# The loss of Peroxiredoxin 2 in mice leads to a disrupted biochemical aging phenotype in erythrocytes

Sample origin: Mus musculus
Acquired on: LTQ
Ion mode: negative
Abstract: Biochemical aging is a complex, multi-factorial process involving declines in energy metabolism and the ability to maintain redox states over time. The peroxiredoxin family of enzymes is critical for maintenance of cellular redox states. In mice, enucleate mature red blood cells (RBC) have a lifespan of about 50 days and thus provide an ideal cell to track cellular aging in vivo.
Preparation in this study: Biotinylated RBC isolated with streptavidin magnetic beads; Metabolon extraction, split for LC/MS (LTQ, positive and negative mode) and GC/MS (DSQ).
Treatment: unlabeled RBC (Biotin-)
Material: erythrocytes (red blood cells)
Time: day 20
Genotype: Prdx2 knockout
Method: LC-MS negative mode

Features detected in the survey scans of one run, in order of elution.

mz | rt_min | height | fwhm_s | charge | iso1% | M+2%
237.0 | 0.09 | 9.7e2 | 29 | - | - | -
351.2 | 0.16 | 1.1e3 | 4 | - | - | -
282.4 | 0.16 | 1.1e3 | 6 | - | - | -
120.3 | 0.16 | 4.4e3 | 9 | - | - | -
216.3 | 0.16 | 9.7e2 | 4 | - | - | -
297.0 | 0.21 | 9.8e2 | 4 | - | - | -
328.9 | 0.22 | 1.2e3 | 16 | - | - | -
271.1 | 0.23 | 1.0e3 | 3 | - | - | -
222.1 | 0.23 | 1.5e3 | 2 | - | - | -
406.9 | 0.28 | 9.8e2 | 11 | - | - | -
294.7 | 0.34 | 1.0e3 | 5 | - | - | -
111.3 | 0.37 | 3.0e3 | 6 | - | - | -
261.5 | 0.37 | 9.9e2 | 4 | - | - | -
222.2 | 0.38 | 1.2e3 | 9 | - | - | -
206.6 | 0.39 | 1.7e3 | 2 | - | - | -
300.3 | 0.45 | 1.1e3 | 5 | - | - | -
244.4 | 0.51 | 9.9e2 | 4 | - | - | -
342.8 | 0.54 | 1.7e3 | 3 | - | - | -
553.0 | 0.54 | 1.1e3 | 2 | - | - | -
364.8 | 0.54 | 1.0e4 | 3 | - | - | -
411.0 | 0.54 | 1.1e3 | 4 | - | - | -
365.1 | 0.55 | 8.3e3 | 3 | - | - | -
823.2 | 0.55 | 3.8e3 | 3 | 1 | 65 | -
273.9 | 0.55 | 2.2e3 | 4 | - | - | -
369.1 | 0.55 | 1.1e3 | 4 | - | - | -
604.7 | 0.56 | 4.3e3 | 3 | - | - | -
796.5 | 0.56 | 3.4e3 | 3 | - | - | -
805.2 | 0.56 | 3.4e3 | 2 | - | - | -
287.0 | 0.56 | 2.3e3 | 3 | - | - | -
154.1 | 0.56 | 3.7e3 | 4 | - | - | -
376.8 | 0.57 | 6.4e3 | 3 | - | - | -
432.8 | 0.57 | 5.8e3 | 2 | - | - | -
144.2 | 0.57 | 5.2e3 | 6 | - | - | -
540.8 | 0.57 | 4.9e3 | 2 | - | - | -
309.0 | 0.57 | 2.9e3 | 3 | - | - | -
422.1 | 0.57 | 2.9e3 | 2 | - | - | -
483.1 | 0.57 | 2.1e3 | 3 | - | - | -
248.2 | 0.57 | 1.2e3 | 1 | - | - | -
396.9 | 0.57 | 1.1e3 | 3 | - | - | -
173.1 | 0.58 | 1.3e4 | 3 | - | - | -
371.0 | 0.58 | 5.0e3 | 2 | - | - | -
464.1 | 0.58 | 4.7e3 | 2 | - | - | -
352.9 | 0.58 | 4.3e3 | 3 | - | - | -
376.3 | 0.58 | 2.9e3 | 3 | - | - | -
716.6 | 0.58 | 2.6e3 | 3 | - | - | -
284.5 | 0.58 | 2.3e3 | 3 | - | - | -
279.2 | 0.58 | 1.5e3 | 6 | - | - | -
297.3 | 0.58 | 1.5e3 | 8 | - | - | -
636.8 | 0.58 | 1.4e3 | 4 | - | - | -
286.0 | 0.59 | 3.1e3 | 2 | - | - | -
336.1 | 0.59 | 2.9e3 | 2 | - | - | -
579.1 | 0.59 | 2.9e3 | 3 | - | - | -
304.1 | 0.59 | 1.4e3 | 1 | - | - | -
375.2 | 0.59 | 9.9e2 | 4 | - | - | -
524.8 | 0.59 | 1.1e4 | 2 | - | - | -
338.1 | 0.59 | 8.8e3 | 2 | - | - | -
522.1 | 0.59 | 7.3e3 | 4 | - | - | -
372.8 | 0.59 | 7.0e3 | 3 | - | - | -
494.7 | 0.59 | 4.0e3 | 2 | - | - | -
366.2 | 0.59 | 2.5e3 | 4 | - | - | -
426.0 | 0.59 | 2.1e3 | 2 | - | - | -
316.1 | 0.59 | 1.9e3 | 3 | - | - | -
351.3 | 0.59 | 1.0e3 | 2 | - | - | -
882.4 | 0.59 | 9.7e2 | 4 | - | - | -
283.0 | 0.60 | 1.4e4 | 3 | - | - | -
558.5 | 0.60 | 9.3e3 | 3 | - | - | -
134.2 | 0.60 | 7.9e3 | 4 | - | - | -
478.6 | 0.60 | 5.1e3 | 3 | - | - | -
744.6 | 0.60 | 4.1e3 | 2 | 1 | 33 | -
403.0 | 0.60 | 3.8e3 | 3 | - | - | -
470.6 | 0.60 | 3.4e3 | 2 | - | - | -
445.1 | 0.60 | 3.3e3 | 2 | - | - | -
446.9 | 0.60 | 3.2e3 | 4 | - | - | -
328.8 | 0.60 | 3.0e3 | 1 | - | - | -
349.0 | 0.60 | 3.0e3 | 4 | - | - | -
771.6 | 0.60 | 2.7e3 | 2 | - | - | -
276.1 | 0.60 | 2.4e3 | 4 | - | - | -
561.7 | 0.60 | 2.4e3 | 2 | - | - | -
654.0 | 0.60 | 2.3e3 | 3 | - | - | -
718.6 | 0.60 | 2.3e3 | 4 | - | - | -
720.2 | 0.60 | 2.2e3 | 2 | - | - | -
245.2 | 0.60 | 1.6e3 | 2 | - | - | -
632.6 | 0.60 | 1.3e3 | 2 | - | - | -
287.3 | 0.60 | 1.3e3 | 4 | - | - | -
695.8 | 0.60 | 1.3e3 | 3 | - | - | -
526.8 | 0.60 | 1.1e3 | 3 | - | - | -
458.8 | 0.60 | 9.8e2 | 2 | - | - | -
103.2 | 0.61 | 1.3e4 | 3 | - | - | -
380.7 | 0.61 | 1.2e4 | 2 | - | - | -
684.5 | 0.61 | 1.1e4 | 3 | - | - | -
646.6 | 0.61 | 9.4e3 | 3 | 1 | 40 | 16
269.0 | 0.61 | 9.1e3 | 3 | 1 | 21 | -
714.6 | 0.61 | 7.6e3 | 2 | - | - | -
366.8 | 0.61 | 6.0e3 | 2 | - | - | -
456.8 | 0.61 | 4.9e3 | 3 | - | - | -
549.9 | 0.61 | 3.9e3 | 4 | - | - | -
220.6 | 0.61 | 3.7e3 | 2 | - | - | -
652.6 | 0.61 | 3.7e3 | 2 | - | - | -
782.7 | 0.61 | 2.8e3 | 2 | - | - | -
576.5 | 0.61 | 2.6e3 | 2 | - | - | -
232.3 | 0.61 | 2.4e3 | 3 | - | - | -
778.7 | 0.61 | 2.2e3 | 3 | - | - | -
588.6 | 0.61 | 2.0e3 | 3 | - | - | -
668.4 | 0.61 | 1.9e3 | 2 | - | - | -
686.1 | 0.61 | 1.8e3 | 3 | - | - | -
490.9 | 0.61 | 1.6e3 | 3 | - | - | -
598.7 | 0.61 | 1.5e3 | 3 | - | - | -
664.7 | 0.61 | 1.5e3 | 2 | - | - | -
556.8 | 0.61 | 1.3e3 | 2 | - | - | -
789.0 | 0.61 | 1.2e3 | 2 | - | - | -
752.4 | 0.61 | 9.8e2 | 3 | - | - | -
748.4 | 0.61 | 1.1e4 | 2 | - | - | -
684.2 | 0.61 | 9.4e3 | 2 | - | - | -
304.7 | 0.61 | 8.6e3 | 2 | - | - | -
620.5 | 0.61 | 8.4e3 | 2 | 1 | 49 | -
392.7 | 0.61 | 7.0e3 | 3 | - | - | -
585.9 | 0.61 | 6.6e3 | 3 | - | - | -
680.4 | 0.61 | 6.4e3 | 2 | - | - | -
442.0 | 0.61 | 6.2e3 | 4 | - | - | -
549.5 | 0.61 | 3.0e3 | 3 | - | - | -
300.0 | 0.61 | 2.6e3 | 3 | - | - | -
585.2 | 0.61 | 2.6e3 | 5 | - | - | -
528.7 | 0.61 | 2.4e3 | 3 | - | - | -
562.4 | 0.61 | 2.4e3 | 2 | - | - | -
417.0 | 0.61 | 1.7e3 | 3 | - | - | -
496.9 | 0.61 | 1.6e3 | 3 | - | - | -
587.9 | 0.61 | 1.4e3 | 2 | - | - | -
940.5 | 0.61 | 1.4e3 | 2 | - | - | -
717.8 | 0.61 | 1.3e3 | 2 | - | - | -
707.8 | 0.61 | 1.2e3 | 2 | - | - | -
700.7 | 0.61 | 1.1e3 | 4 | - | - | -
629.5 | 0.61 | 1.1e3 | 3 | - | - | -
252.5 | 0.62 | 1.3e4 | 2 | - | - | -
701.5 | 0.62 | 1.0e4 | 2 | - | - | -
426.8 | 0.62 | 3.7e3 | 3 | - | - | -
536.6 | 0.62 | 2.4e3 | 2 | - | - | -
288.0 | 0.62 | 1.8e3 | 3 | - | - | -
401.1 | 0.62 | 1.6e3 | 3 | - | - | -
842.7 | 0.62 | 1.5e3 | 3 | - | - | -
500.0 | 0.62 | 1.5e3 | 3 | - | - | -
631.7 | 0.62 | 9.8e2 | 3 | - | - | -
364.3 | 0.63 | 5.5e3 | 4 | - | - | -
662.8 | 0.63 | 5.4e3 | 3 | - | - | -
809.7 | 0.63 | 1.3e3 | 2 | - | - | -
597.9 | 0.63 | 1.2e3 | 4 | - | - | -
735.4 | 0.63 | 1.2e3 | 3 | - | - | -
806.7 | 0.64 | 1.2e4 | 2 | - | - | -
325.0 | 0.64 | 5.9e3 | 3 | - | - | -
232.1 | 0.64 | 5.0e3 | 2 | - | - | -
871.0 | 0.64 | 3.6e3 | 2 | - | - | -
238.0 | 0.64 | 2.6e3 | 2 | - | - | -
601.3 | 0.64 | 1.8e3 | 1 | - | - | -
905.8 | 0.64 | 1.7e3 | 3 | - | - | -
839.7 | 0.64 | 1.6e3 | 3 | - | - | -
824.6 | 0.64 | 1.3e3 | 3 | - | - | -
879.2 | 0.64 | 1.1e3 | 4 | - | - | -
783.9 | 0.64 | 1.0e3 | 5 | - | - | -
267.0 | 0.64 | 1.2e4 | 2 | - | - | -
341.7 | 0.64 | 1.1e4 | 3 | - | - | -
148.1 | 0.64 | 6.9e3 | 3 | - | - | -
751.4 | 0.64 | 2.8e3 | 2 | - | - | -
298.0 | 0.64 | 2.5e3 | 2 | - | - | -
512.8 | 0.65 | 1.2e4 | 3 | - | - | -
170.0 | 0.65 | 1.2e4 | 3 | - | - | -
384.1 | 0.65 | 4.5e3 | 2 | - | - | -
178.1 | 0.65 | 3.8e3 | 6 | - | - | -
367.9 | 0.65 | 3.5e3 | 1 | - | - | -
369.7 | 0.65 | 2.6e3 | 2 | - | - | -
353.2 | 0.66 | 1.4e4 | 1 | - | - | -
248.8 | 0.66 | 1.2e4 | 2 | - | - | -
381.9 | 0.66 | 1.1e4 | 2 | - | - | -
251.0 | 0.66 | 4.7e3 | 2 | - | - | -
257.9 | 0.66 | 3.0e3 | 2 | - | - | -
193.1 | 0.66 | 1.3e4 | 4 | - | - | -
200.5 | 0.67 | 8.9e3 | 4 | - | - | -
378.7 | 0.68 | 1.3e4 | 3 | - | - | -
792.5 | 0.68 | 1.2e4 | 3 | - | - | -
437.9 | 0.68 | 1.2e4 | 5 | - | - | -
519.6 | 0.68 | 1.2e4 | 4 | - | - | -
668.0 | 0.68 | 1.2e4 | 4 | - | - | -
538.6 | 0.68 | 1.2e4 | 4 | - | - | -
510.4 | 0.68 | 1.1e4 | 3 | - | - | -
243.0 | 0.68 | 1.1e4 | 5 | - | - | -
177.1 | 0.68 | 1.1e4 | 5 | - | - | -
374.6 | 0.68 | 1.1e4 | 2 | - | - | -
175.0 | 0.68 | 1.1e4 | 2 | - | - | -
237.0 | 0.68 | 1.1e4 | 3 | - | - | -
240.9 | 0.68 | 1.1e4 | 3 | - | - | -
690.3 | 0.68 | 1.1e4 | 2 | - | - | -
418.7 | 0.68 | 1.1e4 | 3 | - | - | -
214.2 | 0.68 | 1.0e4 | 3 | - | - | -
663.8 | 0.68 | 9.9e3 | 6 | - | - | -
545.7 | 0.68 | 9.6e3 | 2 | - | - | -
748.2 | 0.68 | 9.4e3 | 5 | - | - | -
350.1 | 0.68 | 9.4e3 | 2 | - | - | -
417.7 | 0.68 | 9.3e3 | 3 | - | - | -
585.4 | 0.68 | 1.4e4 | 5 | - | - | -
872.5 | 0.68 | 1.4e4 | 4 | - | - | -
659.5 | 0.68 | 1.3e4 | 2 | - | - | -
687.3 | 0.68 | 1.3e4 | 6 | - | - | -
530.6 | 0.68 | 1.3e4 | 3 | - | - | -
569.0 | 0.68 | 1.2e4 | 5 | - | - | -
298.7 | 0.68 | 1.2e4 | 5 | - | - | -
147.1 | 0.68 | 1.2e4 | 5 | - | - | -
640.4 | 0.68 | 1.2e4 | 5 | - | - | -
806.1 | 0.68 | 1.2e4 | 3 | - | - | -
638.6 | 0.68 | 1.2e4 | 3 | - | - | -
104.1 | 0.68 | 1.1e4 | 4 | - | - | -
108.1 | 0.68 | 1.1e4 | 24 | - | - | -
793.8 | 0.68 | 1.1e4 | 6 | 1 | 77 | -
727.2 | 0.68 | 1.1e4 | 5 | - | - | -
726.2 | 0.68 | 1.1e4 | 1 | - | - | -
487.5 | 0.68 | 1.1e4 | 2 | - | - | -
477.1 | 0.68 | 1.1e4 | 4 | - | - | -
882.2 | 0.68 | 1.1e4 | 2 | - | - | -
686.3 | 0.68 | 9.9e3 | 4 | - | - | -
421.9 | 0.68 | 9.7e3 | 2 | - | - | -
645.8 | 0.68 | 9.2e3 | 3 | - | - | -
416.9 | 0.68 | 8.9e3 | 6 | - | - | -
116.1 | 0.68 | 7.7e3 | 4 | - | - | -
853.3 | 0.68 | 6.4e3 | 6 | - | - | -
689.4 | 0.69 | 1.4e4 | 3 | - | - | -
563.0 | 0.69 | 1.4e4 | 5 | - | - | -
742.9 | 0.69 | 1.3e4 | 4 | - | - | -
758.5 | 0.69 | 1.3e4 | 2 | - | - | -
490.6 | 0.69 | 1.2e4 | 4 | - | - | -
521.5 | 0.69 | 1.2e4 | 3 | - | - | -
842.4 | 0.69 | 1.2e4 | 3 | - | - | -
329.8 | 0.69 | 1.2e4 | 6 | - | - | -
807.8 | 0.69 | 1.2e4 | 4 | - | - | -
833.1 | 0.69 | 1.1e4 | 3 | - | - | -
522.8 | 0.69 | 1.1e4 | 5 | - | - | -
676.2 | 0.69 | 1.1e4 | 3 | - | - | -
691.3 | 0.69 | 1.1e4 | 4 | - | - | -
498.7 | 0.69 | 1.1e4 | 3 | - | - | -
719.4 | 0.69 | 1.1e4 | 4 | - | - | -
322.9 | 0.69 | 1.0e4 | 6 | - | - | -
696.5 | 0.69 | 9.8e3 | 4 | - | - | -
791.1 | 0.69 | 9.6e3 | 5 | - | - | -
605.5 | 0.69 | 9.5e3 | 4 | - | - | -
898.1 | 0.69 | 9.3e3 | 3 | 1 | 77 | -
478.8 | 0.69 | 9.1e3 | 5 | - | - | -
637.9 | 0.69 | 8.8e3 | 5 | - | - | -
622.2 | 0.69 | 8.5e3 | 4 | - | - | -
431.9 | 0.69 | 7.4e3 | 6 | - | - | -
275.0 | 0.69 | 7.1e3 | 6 | - | - | -
457.3 | 0.69 | 6.6e3 | 2 | - | - | -
641.5 | 0.70 | 1.4e4 | 2 | - | - | -
674.8 | 0.70 | 1.3e4 | 4 | - | - | -
719.9 | 0.70 | 1.3e4 | 3 | - | - | -
528.8 | 0.70 | 1.3e4 | 3 | - | - | -
844.6 | 0.70 | 1.3e4 | 3 | - | - | -
607.5 | 0.70 | 1.3e4 | 3 | - | - | -
788.4 | 0.70 | 1.3e4 | 4 | - | - | -
548.6 | 0.70 | 1.3e4 | 5 | - | - | -
724.3 | 0.70 | 1.3e4 | 3 | - | - | -
825.5 | 0.70 | 1.3e4 | 3 | - | - | -
721.1 | 0.70 | 1.2e4 | 4 | - | - | -
750.4 | 0.70 | 1.2e4 | 2 | - | - | -
739.7 | 0.70 | 1.2e4 | 4 | - | - | -
881.0 | 0.70 | 1.1e4 | 3 | - | - | -
755.4 | 0.70 | 1.1e4 | 2 | - | - | -
445.5 | 0.70 | 1.1e4 | 3 | - | - | -
849.7 | 0.70 | 1.1e4 | 4 | - | - | -
662.9 | 0.70 | 1.1e4 | 3 | - | - | -
762.1 | 0.70 | 1.0e4 | 3 | - | - | -
729.1 | 0.70 | 9.2e3 | 4 | - | - | -
525.3 | 0.70 | 9.1e3 | 4 | - | - | -
319.6 | 0.70 | 8.7e3 | 3 | - | - | -
847.4 | 0.70 | 8.7e3 | 4 | - | - | -
390.8 | 0.70 | 8.7e3 | 3 | - | - | -
934.4 | 0.70 | 8.7e3 | 4 | - | - | -
274.3 | 0.70 | 7.6e3 | 5 | - | - | -
543.1 | 0.70 | 7.6e3 | 4 | - | - | -
452.7 | 0.71 | 1.3e4 | 4 | - | - | -
491.0 | 0.71 | 1.3e4 | 4 | - | - | -
854.2 | 0.71 | 1.3e4 | 3 | - | - | -
796.9 | 0.71 | 1.3e4 | 5 | - | - | -
168.2 | 0.71 | 1.2e4 | 2 | - | - | -
631.0 | 0.71 | 1.2e4 | 3 | - | - | -
501.0 | 0.71 | 1.2e4 | 5 | - | - | -
740.5 | 0.71 | 1.2e4 | 3 | - | - | -
782.8 | 0.71 | 1.1e4 | 3 | - | - | -
710.6 | 0.71 | 1.1e4 | 3 | - | - | -
760.9 | 0.71 | 1.1e4 | 1 | - | - | -
218.4 | 0.71 | 9.8e3 | 5 | - | - | -
795.3 | 0.71 | 9.6e3 | 5 | - | - | -
584.8 | 0.71 | 9.4e3 | 4 | - | - | -
904.8 | 0.71 | 9.3e3 | 3 | - | - | -
852.2 | 0.71 | 9.0e3 | 3 | - | - | -
943.3 | 0.71 | 8.4e3 | 3 | - | - | -
742.2 | 0.71 | 7.7e3 | 5 | - | - | -
807.0 | 0.71 | 7.7e3 | 4 | - | - | -
166.1 | 0.71 | 6.5e3 | 7 | - | - | -
773.8 | 0.71 | 1.3e4 | 3 | - | - | -
821.0 | 0.71 | 1.3e4 | 3 | - | - | -
850.7 | 0.71 | 1.3e4 | 3 | 1 | 65 | -
766.0 | 0.71 | 1.3e4 | 5 | - | - | -
771.5 | 0.71 | 1.2e4 | 3 | - | - | -
567.6 | 0.71 | 1.2e4 | 3 | - | - | -
718.8 | 0.71 | 1.2e4 | 3 | - | - | -
447.8 | 0.71 | 1.1e4 | 2 | - | - | -
606.8 | 0.71 | 1.1e4 | 2 | - | - | -
624.2 | 0.71 | 1.1e4 | 4 | - | - | -
460.8 | 0.71 | 1.1e4 | 4 | - | - | -
375.8 | 0.71 | 1.0e4 | 4 | - | - | -
375.0 | 0.71 | 1.0e4 | 2 | - | - | -
431.7 | 0.71 | 1.0e4 | 3 | - | - | -
625.4 | 0.71 | 1.0e4 | 4 | - | - | -
865.8 | 0.71 | 1.0e4 | 3 | - | - | -
557.9 | 0.71 | 9.9e3 | 4 | - | - | -
247.9 | 0.71 | 9.8e3 | 3 | - | - | -
730.4 | 0.71 | 9.7e3 | 3 | - | - | -
813.7 | 0.71 | 9.5e3 | 3 | - | - | -
834.2 | 0.71 | 9.4e3 | 4 | - | - | -
862.9 | 0.71 | 9.0e3 | 3 | - | - | -
262.0 | 0.71 | 8.8e3 | 6 | - | - | -
843.6 | 0.71 | 8.8e3 | 3 | - | - | -
883.7 | 0.71 | 8.8e3 | 3 | - | - | -
313.9 | 0.72 | 1.4e4 | 4 | - | - | -
487.9 | 0.72 | 1.3e4 | 2 | - | - | -
633.7 | 0.72 | 1.3e4 | 3 | - | - | -
540.6 | 0.72 | 1.2e4 | 4 | - | - | -
598.1 | 0.72 | 1.2e4 | 3 | - | - | -
858.4 | 0.72 | 1.1e4 | 3 | - | - | -
581.9 | 0.72 | 1.1e4 | 3 | - | - | -
575.8 | 0.72 | 1.1e4 | 3 | - | - | -
368.1 | 0.72 | 9.7e3 | 2 | - | - | -
423.7 | 0.72 | 9.6e3 | 5 | - | - | -
517.0 | 0.73 | 1.4e4 | 2 | - | - | -
152.1 | 0.73 | 1.2e4 | 8 | - | - | -
253.4 | 0.73 | 1.2e4 | 2 | - | - | -
785.2 | 0.73 | 1.1e4 | 3 | - | - | -
226.0 | 0.73 | 1.1e4 | 3 | - | - | -
330.8 | 0.73 | 1.1e4 | 6 | - | - | -
705.1 | 0.73 | 9.9e3 | 4 | - | - | -
755.9 | 0.73 | 9.0e3 | 2 | - | - | -
103.2 | 0.74 | 1.1e4 | 14 | - | - | -
555.2 | 0.74 | 8.8e3 | 3 | - | - | -
257.1 | 0.74 | 5.3e3 | 3 | - | - | -
439.9 | 0.74 | 4.0e3 | 2 | - | - | -
134.5 | 0.74 | 1.1e4 | 3 | - | - | -
249.1 | 0.74 | 9.4e3 | 3 | - | - | -
273.0 | 0.75 | 7.5e3 | 3 | - | - | -
439.0 | 0.75 | 6.0e3 | 2 | - | - | -
209.1 | 0.75 | 2.6e3 | 7 | - | - | -
333.9 | 0.75 | 2.5e3 | 2 | - | - | -
155.2 | 0.76 | 7.6e3 | 5 | - | - | -
393.1 | 0.76 | 5.4e3 | 3 | - | - | -
377.2 | 0.76 | 3.7e3 | 2 | - | - | -
290.2 | 0.76 | 3.2e3 | 3 | - | - | -
142.2 | 0.76 | 3.0e3 | 2 | - | - | -
527.2 | 0.76 | 2.4e3 | 2 | - | - | -
517.9 | 0.76 | 2.4e3 | 1 | - | - | -
206.2 | 0.76 | 2.3e3 | 3 | - | - | -
700.2 | 0.76 | 3.2e3 | 2 | 1 | 44 | -
401.0 | 0.76 | 3.0e3 | 2 | - | - | -
126.2 | 0.76 | 2.4e3 | 2 | - | - | -
192.1 | 0.76 | 2.3e3 | 4 | - | - | -
660.3 | 0.76 | 1.7e3 | 2 | - | - | -
413.6 | 0.76 | 1.3e3 | 4 | - | - | -
479.8 | 0.77 | 9.6e3 | 2 | 1 | 27 | -
338.1 | 0.77 | 9.4e3 | 2 | - | - | -
341.9 | 0.77 | 6.4e3 | 3 | - | - | -
436.6 | 0.77 | 5.4e3 | 2 | - | - | -
304.2 | 0.77 | 5.2e3 | 3 | - | - | -
661.7 | 0.77 | 5.0e3 | 2 | - | - | -
191.2 | 0.77 | 2.9e3 | 5 | - | - | -
316.6 | 0.77 | 2.5e3 | 4 | - | - | -
335.6 | 0.77 | 2.4e3 | 4 | - | - | -
380.0 | 0.77 | 1.9e3 | 4 | - | - | -
279.3 | 0.77 | 1.8e3 | 2 | - | - | -
786.9 | 0.77 | 1.7e3 | 2 | - | - | -
420.0 | 0.77 | 1.2e3 | 3 | - | - | -
225.7 | 0.78 | 9.3e3 | 4 | - | - | -
409.1 | 0.78 | 7.7e3 | 2 | - | - | -
416.6 | 0.78 | 6.4e3 | 3 | 1 | 35 | -
207.2 | 0.78 | 4.0e3 | 4 | - | - | -
214.2 | 0.78 | 3.9e3 | 4 | - | - | -
336.0 | 0.78 | 3.9e3 | 2 | - | - | -
176.1 | 0.78 | 3.6e3 | 4 | - | - | -
301.6 | 0.78 | 1.7e3 | 3 | - | - | -
208.0 | 0.79 | 9.0e3 | 3 | - | - | -
111.3 | 0.79 | 2.9e3 | 3 | - | - | -
205.1 | 0.79 | 2.4e3 | 7 | - | - | -
140.1 | 0.79 | 2.3e3 | 19 | - | - | -
938.0 | 0.79 | 1.3e3 | 3 | - | - | -
691.2 | 0.79 | 1.0e3 | 4 | - | - | -
653.0 | 0.79 | 7.6e3 | 2 | - | - | -
237.2 | 0.79 | 1.1e3 | 5 | - | - | -
675.2 | 0.79 | 1.0e3 | 2 | - | - | -
384.0 | 0.80 | 6.7e3 | 3 | - | - | -
368.1 | 0.80 | 5.2e3 | 2 | - | - | -
448.8 | 0.80 | 3.0e3 | 2 | - | - | -
247.0 | 0.80 | 2.0e3 | 3 | - | - | -
396.1 | 0.80 | 1.8e3 | 2 | - | - | -
378.4 | 0.80 | 1.1e3 | 3 | - | - | -
141.1 | 0.81 | 4.1e3 | 40 | - | - | -
468.1 | 0.81 | 3.7e3 | 2 | 1 | 13 | -
172.4 | 0.81 | 2.5e3 | 3 | - | - | -
